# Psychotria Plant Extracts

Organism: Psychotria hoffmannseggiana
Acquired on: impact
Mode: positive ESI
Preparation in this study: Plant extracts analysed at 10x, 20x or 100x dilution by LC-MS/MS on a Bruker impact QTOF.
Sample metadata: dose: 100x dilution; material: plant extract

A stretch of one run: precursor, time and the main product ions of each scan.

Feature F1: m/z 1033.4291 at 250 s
144.0821/187|268.0999/177|326.1362/171|355.1643/244|489.1904/164|500.1903/779|501.1935/250|517.2156/1000|518.2179/594|519.2114/192

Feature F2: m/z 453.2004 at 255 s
118.9212/94|142.8291/83|219.0915/1000|220.0953/326|236.8672/80|291.1565/144|310.2348/80|321.1547/94|329.1797/78|453.2005/261

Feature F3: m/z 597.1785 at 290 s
175.0401/365|176.0456/81|179.0610/57|207.0657/1000|225.0727/117|307.1509/68|308.1563/63|369.1309/58|370.1197/58|481.1698/54

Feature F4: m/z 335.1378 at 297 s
206.0827/388|207.0912/390|208.1047/175|235.0851/725|237.1023/258|261.0662/409|263.0823/1000|291.1457/337|317.1263/296|335.1383/812

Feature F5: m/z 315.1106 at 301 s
144.0826/265|161.0166/80|163.0231/91|197.1051/143|214.7741/88|220.0625/80|247.1152/83|271.1286/90|300.0851/80|315.1119/1000

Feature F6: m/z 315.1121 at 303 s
144.0790/143|255.0903/184|268.1001/184|269.1089/265|271.0879/157|271.1148/138|297.1015/165|300.0880/428|302.1013/151|315.1102/1000

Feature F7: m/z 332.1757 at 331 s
144.0802/1000|145.0818/167|170.0964/150|197.1100/173|266.1240/113|280.0155/119|289.9200/136|293.1450/121|295.1248/117|307.9045/115

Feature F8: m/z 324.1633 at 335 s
142.0643/136|144.0808/1000|145.0831/195|171.0966/194|223.1247/242|249.1341/116|280.1418/248|315.1573/106|316.1665/164|322.1532/161

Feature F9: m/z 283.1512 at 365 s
96.1291/101|115.0528/84|116.8746/97|131.0735/142|144.0796/1000|145.0853/166|197.1092/111|223.1272/142|271.1230/132|272.1254/200

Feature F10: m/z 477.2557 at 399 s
289.8388/133|305.1518/129|356.1814/170|371.2054/178|384.2061/188|384.7041/209|385.2080/1000|385.7091/312|386.2114/299|397.2042/596

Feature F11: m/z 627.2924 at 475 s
221.1054/118|251.1162/752|315.1425/147|316.1539/168|317.1369/149|317.1653/143|330.1284/139|345.1609/1000|346.1608/232|479.8169/118

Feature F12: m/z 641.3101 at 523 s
251.1192/747|301.1307/838|302.1351/458|303.1445/358|327.1463/482|359.1743/871|577.2549/369|578.2549/354|609.2879/548|641.3109/1000

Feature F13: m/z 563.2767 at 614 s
165.0576/94|338.1238/91|364.1833/222|365.1831/104|367.1817/99|378.1971/183|394.1828/113|395.2220/91|533.2648/123|563.2783/1000

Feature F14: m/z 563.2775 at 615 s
287.1498/95|337.1663/154|364.1816/211|367.1753/132|376.1827/116|378.1940/235|533.2474/157|533.2744/144|534.2546/154|563.2775/1000

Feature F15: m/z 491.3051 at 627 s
194.1586/47|203.1416/150|204.1456/58|219.1735/1000|220.1763/199|271.1226/212|272.1392/54|345.0794/43|489.2896/57|491.3086/74

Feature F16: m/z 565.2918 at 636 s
170.0961/446|171.0952/126|247.1216/124|350.1697/125|367.1980/168|379.1949/126|381.2043/147|536.2747/151|563.2750/283|565.2932/1000

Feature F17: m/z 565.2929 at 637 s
170.0948/206|171.0976/115|249.1370/113|366.1948/90|378.1960/79|379.2065/85|380.2094/190|381.1995/81|535.2817/85|565.2945/1000

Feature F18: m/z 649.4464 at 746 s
184.8927/126|242.9221/91|282.2353/87|300.8735/87|310.8212/94|416.9383/104|457.8322/87|507.1976/124|589.4120/107|649.4476/1000

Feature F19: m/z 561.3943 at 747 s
189.1086/47|220.9278/60|290.0324/48|291.8861/61|304.2802/46|315.1841/49|359.0160/57|437.9226/46|559.3818/47|561.3975/1000

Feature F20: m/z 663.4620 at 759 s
158.9685/50|208.2183/61|210.1873/50|226.9433/100|320.8748/47|389.8482/48|463.2475/49|483.3289/51|549.3387/49|663.4630/1000

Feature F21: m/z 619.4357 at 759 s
130.9443/68|155.0891/59|172.1354/71|273.1376/83|281.0925/64|345.2495/77|429.9244/62|554.3743/73|617.1769/61|619.4391/1000

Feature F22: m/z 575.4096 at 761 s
128.9522/49|174.0522/27|298.0454/31|371.1519/28|372.1595/33|414.7866/29|572.5123/42|573.3016/41|573.5781/32|575.4120/1000

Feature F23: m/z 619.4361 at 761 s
109.1030/140|158.9698/73|227.9472/76|395.8903/72|440.3620/59|572.3489/62|579.2453/65|587.8853/66|588.9282/68|619.4395/1000

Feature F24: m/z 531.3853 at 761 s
154.8760/54|158.9623/84|206.1213/63|230.9288/53|384.6804/55|403.2025/55|461.2235/53|467.2658/80|517.7039/57|531.3851/1000

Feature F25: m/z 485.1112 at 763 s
183.0648/500|229.0123/514|230.1190/662|274.0397/729|311.2878/541|381.3578/500|383.6973/500|441.0263/581|483.3639/527|485.1121/1000

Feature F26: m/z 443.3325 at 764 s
117.1115/55|142.9434/58|192.0896/58|295.1489/54|319.2211/65|320.9731/52|332.9897/55|350.8488/53|357.2339/65|443.3332/1000

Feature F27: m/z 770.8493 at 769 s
158.9642/197|224.1200/93|226.9512/1000|251.2435/115|291.9027/93|362.9266/243|371.1656/181|430.9111/103|504.2294/109|767.5521/127

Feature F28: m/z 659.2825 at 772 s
111.0472/107|184.8900/109|252.8775/159|320.8672/124|336.2195/115|529.2711/126|590.4175/130|622.4133/109|656.9600/107|659.2869/1000

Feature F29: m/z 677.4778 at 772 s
226.9503/217|242.9221/109|336.9255/103|337.0234/107|339.1544/118|581.2363/124|582.2530/150|638.3358/105|654.7427/112|677.4827/1000

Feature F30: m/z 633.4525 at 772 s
158.1605/47|158.9678/191|226.9496/145|325.1591/53|337.0230/68|393.0881/122|525.1622/68|525.1907/100|581.2413/58|633.4547/1000
